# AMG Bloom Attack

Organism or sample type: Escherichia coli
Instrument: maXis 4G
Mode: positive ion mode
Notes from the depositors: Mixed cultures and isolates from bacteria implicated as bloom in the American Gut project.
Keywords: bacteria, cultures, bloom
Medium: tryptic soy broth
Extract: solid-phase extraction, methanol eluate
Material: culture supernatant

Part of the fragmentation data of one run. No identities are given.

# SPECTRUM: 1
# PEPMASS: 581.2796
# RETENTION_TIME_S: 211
# m/z  int
84.0435  41
86.0935  50
115.0502  43
120.0784  144
122.0934  50
130.0579  39
144.0783  57
149.0727  61
155.0703  48
169.0751  41
215.1467  82
217.1214  50
219.0793  46
229.1533  65
233.1060  55
244.1250  43
245.1090  109
284.0847  50
301.0950  51
311.1372  39
342.1830  43
345.1666  46
346.6801  51
351.1615  51
354.1703  49
379.2146  39
413.1667  42
500.7310  44
508.7328  41
523.2374  39
531.7408  180
532.2423  71
532.7538  59
572.7662  46
574.2394  41
581.2796  999
END

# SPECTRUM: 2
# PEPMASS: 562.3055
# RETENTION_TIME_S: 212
# m/z  int
120.0813  62
130.0644  657
131.0665  81
169.1331  57
181.0988  62
193.1695  109
198.1180  60
199.1043  83
217.0851  222
217.1331  83
218.0945  290
221.1598  113
227.0999  134
229.1649  59
243.0916  93
245.1064  839
246.1173  152
247.1145  76
249.1609  244
250.1647  148
256.0979  229
256.1286  60
257.1080  808
258.1095  117
260.1213  117
285.1017  57
295.1644  127
303.1162  161
312.1920  139
340.6967  61
344.1830  214
431.1713  999
432.1762  238
443.1700  177
486.2566  71
487.2844  94
END

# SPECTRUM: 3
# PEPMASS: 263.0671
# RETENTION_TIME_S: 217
# m/z  int
98.0054  97
103.0647  91
120.0791  57
144.0078  71
154.0753  80
160.0208  63
161.0268  74
171.0409  57
180.0476  148
184.0527  51
187.1133  71
188.0467  94
191.0796  66
224.0132  63
225.0864  123
233.0992  111
235.0553  66
241.1188  66
263.0675  999
END

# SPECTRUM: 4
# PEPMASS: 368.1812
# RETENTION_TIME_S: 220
# m/z  int
116.0723  144
119.0861  93
120.0780  96
124.0612  112
125.1056  351
126.0892  77
132.0779  112
146.0361  166
149.1132  102
156.0763  99
169.0767  96
184.0974  578
188.9651  83
195.1110  140
206.0568  153
209.0813  109
209.1078  102
211.1084  80
211.1735  144
220.1329  137
231.1241  102
232.1192  93
242.0360  80
246.0852  121
249.1785  89
251.1015  999
252.1099  195
255.0497  140
273.1286  102
274.1419  93
278.0942  150
296.0823  80
301.1231  262
302.1071  77
308.1764  83
322.1872  93
END

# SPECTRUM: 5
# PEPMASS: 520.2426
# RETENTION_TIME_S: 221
# m/z  int
136.0776  109
147.0389  49
171.1198  50
196.0201  42
197.1024  50
204.0835  41
205.1179  52
215.1308  59
217.9964  44
222.1700  54
229.1605  41
248.0919  44
249.1602  54
277.1960  43
299.0679  42
301.1234  42
308.0910  50
326.1019  56
329.1653  44
332.1605  46
333.1562  73
350.1398  42
358.1429  54
367.1149  42
386.1841  41
421.4801  44
432.1324  44
440.1895  42
463.7000  580
464.2033  214
464.7058  119
480.7565  54
507.4997  68
508.4995  42
518.2520  43
520.2443  999
END

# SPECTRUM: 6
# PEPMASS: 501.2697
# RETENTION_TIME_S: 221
# m/z  int
116.0704  142
130.0284  79
130.0591  83
136.0738  999
136.1304  53
137.0771  91
147.0872  73
155.0818  203
157.0981  67
175.0988  57
184.1286  118
188.1250  63
213.0883  87
217.1318  97
229.1556  235
230.1601  65
234.1363  77
245.1222  83
252.1217  65
256.0577  59
256.1594  55
257.1023  63
284.1492  77
286.1794  164
301.1094  61
325.1292  69
335.0048  57
337.2719  59
361.0202  67
383.2327  432
399.1931  118
427.2065  59
461.2199  63
496.7308  91
498.2754  83
499.2313  63
END

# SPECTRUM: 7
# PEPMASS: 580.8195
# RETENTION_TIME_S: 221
# m/z  int
84.0412  109
86.0966  79
101.0684  126
120.0788  135
121.0812  45
130.0620  41
131.1173  82
153.0038  46
179.1540  130
181.0966  41
183.1143  48
193.0982  46
194.0426  44
195.1151  47
199.1063  105
207.1473  380
208.1550  189
215.1422  64
217.1319  55
227.1015  153
229.1120  63
235.1435  999
236.1465  190
242.9825  42
245.1209  54
324.1676  44
324.1931  53
342.1842  95
343.1913  74
344.1803  284
345.1842  41
358.2206  54
405.1972  47
455.2579  91
467.2674  52
578.3354  46
END

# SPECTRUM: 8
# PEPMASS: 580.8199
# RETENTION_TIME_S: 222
# m/z  int
86.0961  34
106.0721  23
120.0797  56
171.1481  27
174.0336  22
179.1541  67
181.1011  24
195.1073  29
199.1190  48
207.1437  161
208.1554  26
215.1384  27
218.1373  30
227.1049  76
229.1156  29
229.1559  45
235.1442  999
236.1473  137
244.1310  62
245.1289  55
254.1459  40
258.9859  28
298.1508  29
332.1950  26
342.1766  57
344.1802  191
345.2053  48
427.2646  22
429.7009  23
449.7817  25
453.2414  23
455.2597  33
465.2455  23
495.2071  24
533.8278  24
553.9860  27
END

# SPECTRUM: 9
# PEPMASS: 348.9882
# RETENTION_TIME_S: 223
# m/z  int
110.0683  74
115.0476  81
124.1058  96
129.0701  81
130.0663  87
136.9254  130
138.1238  78
139.0986  127
143.0570  99
147.0900  87
156.0823  143
176.0005  96
179.1205  78
184.0757  999
185.0773  174
188.1424  102
195.0960  93
197.1204  81
200.1634  127
207.0029  90
217.1559  99
225.1230  90
234.1144  81
234.1434  99
237.0951  93
240.1277  118
242.1133  78
243.1476  74
252.0753  105
274.9833  130
297.1227  90
303.0876  152
311.2257  78
325.1028  81
326.6501  105
348.9852  149
END

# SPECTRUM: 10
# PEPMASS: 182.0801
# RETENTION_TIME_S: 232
# m/z  int
81.0353  108
86.0971  137
97.9957  94
99.0495  69
105.0327  94
108.0660  65
113.9633  61
123.0911  83
127.0134  94
133.0876  130
138.0661  79
140.0650  130
140.9466  119
142.1335  112
147.0942  72
149.0135  108
150.9846  69
154.1436  76
155.1233  238
165.0731  126
172.0601  105
177.0614  65
180.0990  72
182.0821  999
END

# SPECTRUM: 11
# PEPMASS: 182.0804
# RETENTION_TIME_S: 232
# m/z  int
83.0498  45
98.9746  57
105.0341  87
114.0273  84
114.1257  57
116.0658  57
123.0839  126
125.0593  57
126.0524  48
126.1243  84
128.9840  57
131.9768  48
135.0913  63
138.0662  141
139.0858  48
140.0665  102
140.9520  123
153.1464  63
154.1035  75
155.1234  60
156.0724  126
163.0854  69
164.0706  190
165.0918  72
167.0190  69
180.0714  105
182.0832  999
END

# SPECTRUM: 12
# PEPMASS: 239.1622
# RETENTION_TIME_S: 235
# m/z  int
86.0972  82
93.0732  89
130.0837  74
137.1280  85
141.1028  74
152.0747  104
153.0126  141
154.1202  97
168.0401  149
177.1634  82
185.1055  74
186.0784  82
188.0247  111
192.1496  85
197.1320  71
199.1223  71
202.0696  141
221.0357  104
223.0932  111
239.1632  999
END

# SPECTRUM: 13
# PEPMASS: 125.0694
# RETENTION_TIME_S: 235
# m/z  int
84.9585  205
102.9668  46
108.0440  99
125.0697  999
END

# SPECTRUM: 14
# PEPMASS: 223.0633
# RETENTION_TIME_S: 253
# m/z  int
90.9748  92
115.0051  85
115.0336  81
131.0034  104
136.1102  88
136.9317  88
149.0094  85
161.0967  123
164.0856  73
165.1041  81
167.0201  88
180.9767  58
182.1112  100
182.9538  58
183.1079  77
186.0307  135
189.0962  131
190.9992  146
192.0025  85
195.0330  188
198.9687  108
200.9476  81
201.9712  69
205.1979  119
206.9734  69
207.0187  196
208.0556  88
209.0069  242
209.0619  104
210.7946  61
210.9927  69
212.9738  73
223.0642  999
END

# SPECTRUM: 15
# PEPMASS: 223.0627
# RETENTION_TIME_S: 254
# m/z  int
119.9965  124
125.0884  113
140.0361  102
143.9599  140
151.0147  97
155.0707  134
163.1482  188
164.9834  172
166.0942  161
169.0967  140
171.0213  161
173.0096  134
176.9827  91
179.1245  145
188.9651  134
190.9975  134
192.9969  91
194.9983  156
195.0181  113
195.1348  166
196.9787  166
198.1357  145
198.9568  161
200.9661  193
204.0945  113
207.0310  317
207.1044  102
208.0325  172
209.0085  118
210.0092  183
210.1205  161
212.9803  81
223.0630  999
END

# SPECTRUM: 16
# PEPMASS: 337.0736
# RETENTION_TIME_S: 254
# m/z  int
81.0711  144
84.0794  100
84.9597  122
100.0724  118
117.0729  96
123.1178  96
125.0603  92
127.1127  105
146.0175  144
155.0655  105
159.0309  126
178.0795  118
182.0781  161
188.0505  100
194.1128  122
219.0479  96
223.0103  100
224.0663  135
230.1153  109
233.1396  109
247.1246  227
252.0839  96
263.1158  175
265.1403  240
266.0541  113
280.1640  140
283.1133  109
289.1479  126
295.0873  122
303.1193  140
303.2855  100
317.6667  140
321.0797  140
331.1110  445
335.2185  244
337.0742  999
END

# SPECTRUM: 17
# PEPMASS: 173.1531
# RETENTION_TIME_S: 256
# m/z  int
75.0365  57
81.0655  87
83.0482  59
83.0837  49
85.1027  59
87.0438  49
89.0577  629
95.0865  59
103.0724  304
104.0769  51
111.1175  61
112.9884  34
117.0832  49
117.0964  51
130.9636  34
131.1045  40
135.1123  110
137.1295  61
146.0987  68
149.0390  46
150.0160  89
153.1240  68
157.0799  42
160.0703  36
161.0702  63
169.0233  68
170.0428  78
171.0447  72
173.1547  999
END

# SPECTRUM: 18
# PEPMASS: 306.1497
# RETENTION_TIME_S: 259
# m/z  int
86.0802  108
91.0554  154
115.0518  185
130.0502  89
135.0649  85
143.0718  73
153.0143  147
154.0653  139
156.0779  243
158.0831  69
169.0822  50
172.0103  96
182.0832  104
193.0278  96
212.2431  185
213.0285  54
220.0825  112
221.1874  89
225.2400  81
243.0372  143
244.1142  77
252.0309  96
258.1092  96
258.1300  96
260.1404  96
263.0848  62
301.0402  100
304.2973  382
306.1491  999
END

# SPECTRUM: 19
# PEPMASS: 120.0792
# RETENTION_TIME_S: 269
# m/z  int
78.9782  74
93.0635  63
96.9471  55
103.0519  65
114.9966  60
120.0796  999
END

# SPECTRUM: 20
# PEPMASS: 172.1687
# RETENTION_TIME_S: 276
# m/z  int
83.0461  72
84.9407  64
85.0639  108
97.9873  88
101.0265  112
123.0764  52
125.9633  64
131.0049  148
143.1130  104
146.0359  116
149.0223  148
150.0123  185
150.0610  152
153.9615  84
154.0605  72
166.9748  104
172.1709  999
END

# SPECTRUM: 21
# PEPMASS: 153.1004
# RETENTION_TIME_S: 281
# m/z  int
92.0462  76
110.0579  325
110.9762  92
122.0856  161
123.0913  329
126.0262  95
131.9740  53
134.9290  69
135.0934  102
136.0924  92
153.1011  999
END

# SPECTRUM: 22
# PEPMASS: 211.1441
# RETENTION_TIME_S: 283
# m/z  int
84.9608  18
86.0954  139
93.0194  19
98.0582  81
98.1045  8
113.0748  22
114.0808  20
122.0831  14
127.0856  20
130.9992  10
138.1242  41
139.1183  14
140.9934  14
141.1009  17
143.9936  16
153.0639  12
154.0736  43
155.1516  10
156.0918  10
160.0137  13
164.0827  8
166.1247  24
167.1898  15
171.0302  16
177.0529  15
183.1502  37
189.0850  19
194.0642  13
194.1093  43
203.0164  12
209.1257  25
211.1446  999
END

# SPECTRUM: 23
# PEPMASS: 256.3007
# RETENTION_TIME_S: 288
# m/z  int
83.0871  92
89.0674  63
97.0961  162
109.0992  96
138.0580  96
139.1508  96
144.1059  96
165.0375  129
171.1288  63
182.0816  70
185.1252  81
189.1055  81
197.1297  247
212.0643  118
214.1764  96
220.1282  114
238.2581  44
243.1123  114
248.1156  114
250.9298  77
256.3004  999
END

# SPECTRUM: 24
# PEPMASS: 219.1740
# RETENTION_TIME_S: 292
# m/z  int
133.0718  107
137.9282  145
145.0624  107
147.0785  78
152.9573  131
159.0364  131
163.1136  107
171.0753  121
186.1395  126
186.9901  107
195.0889  141
215.0143  131
219.1771  999
END

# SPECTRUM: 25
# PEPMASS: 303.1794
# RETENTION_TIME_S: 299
# m/z  int
80.9476  78
89.0149  108
121.0171  101
122.0169  56
127.0012  145
129.0670  63
132.0982  45
136.0775  82
137.0083  227
139.0221  108
153.0037  130
169.0480  86
170.9946  97
171.0148  406
174.0888  82
175.0763  86
185.0102  104
196.9726  60
200.1553  78
203.0643  142
205.0948  71
211.0671  56
211.1324  82
212.0222  104
216.9344  67
221.0992  291
233.0909  71
237.1095  138
241.0369  75
258.8439  71
258.9009  71
269.1667  112
284.2233  123
285.1591  101
301.1642  153
303.1801  999
END

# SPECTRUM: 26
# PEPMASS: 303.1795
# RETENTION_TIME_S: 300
# m/z  int
104.0518  61
110.0661  78
121.0153  72
121.0301  78
122.0166  99
137.0086  467
138.0037  194
140.0256  89
149.0130  106
153.0052  150
154.0722  89
155.0166  123
169.0743  78
169.1359  136
171.0142  303
172.0142  65
184.0071  85
190.9127  92
203.0921  75
206.9968  61
218.9562  75
219.0897  75
221.1013  150
223.1023  65
227.1046  85
228.1339  68
237.0941  153
253.0641  99
263.1361  106
274.1674  109
281.0567  89
284.0844  68
285.1686  170
301.1372  140
301.2094  102
303.1793  999
END

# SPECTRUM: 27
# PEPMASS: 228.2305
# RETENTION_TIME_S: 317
# m/z  int
112.9916  79
116.9539  130
128.9349  125
132.0637  139
153.1005  130
171.1048  111
181.0960  370
190.9720  162
194.9080  139
210.9399  83
211.1117  291
212.1461  143
217.0650  148
228.2329  999
END

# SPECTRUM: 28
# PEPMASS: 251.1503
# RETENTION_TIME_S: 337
# m/z  int
81.0394  132
84.0741  99
86.0886  110
98.0568  59
99.0404  110
110.0707  88
111.0793  73
146.0972  59
156.0625  102
166.0639  165
177.0751  66
195.1099  51
210.0471  80
212.7999  48
223.1552  70
223.1784  117
228.9727  62
231.1544  117
240.0955  102
243.0665  70
251.1514  999
END

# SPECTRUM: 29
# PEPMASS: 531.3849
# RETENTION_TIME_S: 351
# m/z  int
123.0597  45
127.0828  52
155.0786  28
156.0854  22
167.0708  24
192.9102  24
220.8834  23
226.9449  23
229.1578  107
230.1267  25
232.0143  32
247.9934  22
251.0840  22
251.1521  22
261.9424  21
272.0504  26
272.9181  41
285.1472  26
291.0828  24
302.1544  44
303.1260  26
331.1184  32
339.1600  35
354.1169  28
390.8662  30
392.8759  18
406.0873  37
417.8329  18
469.2785  22
474.2918  35
478.0247  45
489.2809  33
506.2682  34
507.2652  29
510.7659  19
531.3879  999
END

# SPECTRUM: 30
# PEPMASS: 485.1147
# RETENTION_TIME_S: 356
# m/z  int
115.0728  19
119.9984  17
127.0149  26
169.1054  18
183.0262  15
183.1595  16
186.9822  17
196.9743  20
202.9453  18
208.0357  22
211.1385  16
223.0664  25
225.0491  66
226.0430  41
227.0147  19
227.0406  46
229.0981  18
241.1299  24
245.0490  26
248.0767  21
254.9974  24
269.0121  21
276.9206  16
301.0569  16
315.7794  20
340.8019  22
351.1006  22
373.1083  16
410.4963  16
416.9731  16
419.2441  25
429.1234  24
447.2107  22
449.8260  15
482.1932  19
485.1127  999
END
